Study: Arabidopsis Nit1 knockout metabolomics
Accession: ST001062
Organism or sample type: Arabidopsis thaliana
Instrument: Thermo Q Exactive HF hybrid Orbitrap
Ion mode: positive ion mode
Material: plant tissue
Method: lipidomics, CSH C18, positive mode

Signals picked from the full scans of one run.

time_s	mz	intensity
518	564.6088	6.6e5
519	851.6750	6.1e5
519	712.6617	6.9e5
520	846.7199	5.0e5
520	1041.2841	2.0e6
520	716.6720	4.9e6
520	150.0269	3.5e6
520	1040.2834	1.9e6
520	675.5901	1.8e6
520	670.6358	1.6e6
520	635.5980	9.5e5
520	792.6120	6.1e5
521	383.3678	4.8e5
521	1016.8467	1.6e6
521	739.6017	1.2e6
521	421.3836	7.9e5
522	156.1134	1.1e6
522	209.0811	9.9e5
522	734.6459	6.7e5
522	750.6314	1.3e6
522	439.3941	9.9e5
522	191.1070	9.1e5
522	295.2273	9.0e5
522	191.0706	8.3e5
522	151.0755	6.9e5
522	167.0341	4.9e5
523	772.6141	1.3e6
523	789.5950	1.1e6
523	718.6830	9.0e5
523	160.0759	8.2e5
523	749.6233	5.2e5
523	279.1414	4.8e5
525	920.3127	3.8e6
525	691.6033	6.3e5
525	758.0018	6.0e5
525	636.6454	1.1e6
525	281.1655	1.1e6
525	409.3835	7.7e5
525	619.6187	2.9e6
525	704.6351	6.4e5
